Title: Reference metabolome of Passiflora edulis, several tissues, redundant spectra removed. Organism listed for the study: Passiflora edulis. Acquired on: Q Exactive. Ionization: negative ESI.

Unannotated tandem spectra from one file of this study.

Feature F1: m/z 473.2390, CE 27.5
strong (>30%): 59.0125
weak (<5%): 121.0286

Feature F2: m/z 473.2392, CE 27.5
strong (>30%): 59.0125

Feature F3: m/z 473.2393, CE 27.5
strong (>30%): 59.0125
weak (<5%): 135.9824 327.0513

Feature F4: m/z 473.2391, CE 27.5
strong (>30%): 59.0125 473.2386
medium (5-30%): 71.0125 85.0282 101.0232
weak (<5%): 73.0282 89.0232 113.0234 397.1774 431.2271

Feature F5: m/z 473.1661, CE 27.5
strong (>30%): 147.0442 353.0664 473.1662
medium (5-30%): 59.0125 71.0125 101.0232 165.0547 297.0764 325.0714 383.0782

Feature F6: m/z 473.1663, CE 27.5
strong (>30%): 59.0125 71.0126 73.0282 80.9638 101.0231 103.0389 163.0602
medium (5-30%): 89.0231 119.0341 205.0709

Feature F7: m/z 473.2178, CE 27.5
strong (>30%): 59.0125
medium (5-30%): 61.9870 341.0789
weak (<5%): 78.9578 134.0468 410.1498

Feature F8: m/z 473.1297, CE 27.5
strong (>30%): 135.0441 149.0599
medium (5-30%): 109.0285 189.0548 221.0447 231.0660 235.0609 239.0556 249.0763 401.1086

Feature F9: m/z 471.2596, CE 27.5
strong (>30%): 59.0125 71.0124 89.0232 291.1968
medium (5-30%): 61.9869 101.0233 119.0337 165.1282 179.0558 292.1985

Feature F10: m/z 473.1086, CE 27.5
strong (>30%): 293.0455
medium (5-30%): 59.0125 175.0028 294.0489 413.0875
weak (<5%): 117.0333 131.0128 173.0237 414.0906 473.1128

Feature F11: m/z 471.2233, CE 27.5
strong (>30%): 59.0125
medium (5-30%): 71.0125 73.0282 101.0232 471.2231
weak (<5%): 83.0126 85.0283 89.0232 113.0233 161.0445

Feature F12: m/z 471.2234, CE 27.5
strong (>30%): 59.0125
weak (<5%): 71.0125 73.0281 101.0233

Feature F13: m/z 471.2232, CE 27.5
strong (>30%): 59.0125 126.9945 211.1332
medium (5-30%): 68.0240 71.0125 78.9576 101.0232 152.9947 207.1385
weak (<5%): 73.0281

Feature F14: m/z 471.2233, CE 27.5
strong (>30%): 85.0282 129.0183 205.0347
medium (5-30%): 57.0332 59.0125 83.0125 111.0076 197.1175 291.1969 309.2072

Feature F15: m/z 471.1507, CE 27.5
strong (>30%): 145.0285 163.0392
medium (5-30%): 59.0126 117.0335 119.0492 146.0321
weak (<5%): 71.0124 73.0282 187.0393 205.0505

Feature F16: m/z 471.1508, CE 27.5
strong (>30%): 119.0492 163.0392
medium (5-30%): 120.0526 471.1508
weak (<5%): 164.0425

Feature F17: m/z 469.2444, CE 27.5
strong (>30%): 61.9870 135.0289 174.0161 469.2434
medium (5-30%): 72.9920 87.0073 115.0024 175.0245 295.2265 311.2224

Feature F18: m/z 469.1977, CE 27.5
strong (>30%): 122.0601 152.0707 469.1971
medium (5-30%): 107.0364 162.0551 174.0188 188.0708 216.1023 260.1289 425.2156

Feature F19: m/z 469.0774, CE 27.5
strong (>30%): 469.0772
medium (5-30%): 59.0125 133.0285 201.0184 243.0295 245.0088 379.0453
weak (<5%): 61.9870 71.0125 215.0340

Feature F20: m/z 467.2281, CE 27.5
strong (>30%): 135.0289 174.0161 305.2131 331.1907 345.2063 371.1853
medium (5-30%): 75.0075 142.9974 277.2169 293.2120

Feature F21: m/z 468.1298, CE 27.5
strong (>30%): 147.0442
weak (<5%): 61.9868 68.0129 148.0474

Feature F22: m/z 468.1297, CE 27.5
strong (>30%): 147.0442
medium (5-30%): 61.9870 148.0476
weak (<5%): 68.0128 110.0235 439.1165 454.1423

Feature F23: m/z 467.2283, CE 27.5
strong (>30%): 112.9868 142.9975 174.0161
medium (5-30%): 115.0027 135.0290 173.0087 175.0240 293.2127 345.2061 371.1862

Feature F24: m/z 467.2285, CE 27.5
strong (>30%): 174.0161
medium (5-30%): 72.9918 112.9871 135.0290 142.9978 173.0081 175.0228 293.2116 305.2115 349.2011

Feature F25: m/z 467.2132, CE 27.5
strong (>30%): 59.0125 71.0125 89.0231 101.0232 163.0603 219.0880
medium (5-30%): 73.0281 85.0281 171.1018 205.0710

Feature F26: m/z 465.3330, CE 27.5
strong (>30%): 74.0234 129.1023 141.1023 435.3228 465.3331
medium (5-30%): 104.0340 360.2901 378.3011 403.3334 436.3247

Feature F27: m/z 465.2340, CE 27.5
strong (>30%): 59.0125
medium (5-30%): 71.0125 89.0231 101.0232 113.0233 119.0339 149.0962 167.1068 179.0553 405.2129

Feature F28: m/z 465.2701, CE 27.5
strong (>30%): 465.2699
medium (5-30%): 59.0125 71.0125 85.0282 101.0233 303.2173
weak (<5%): 73.0282 83.0126 89.0232 113.0231

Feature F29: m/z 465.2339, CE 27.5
strong (>30%): 59.0125
medium (5-30%): 71.0125 85.0281 89.0231 101.0234 113.0230 119.0340 229.1445 405.2124 465.2321

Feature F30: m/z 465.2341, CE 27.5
strong (>30%): 59.0125 71.0125 75.0075 89.0232 167.1070 405.2131
medium (5-30%): 101.0231 113.0235 119.0341 149.0962
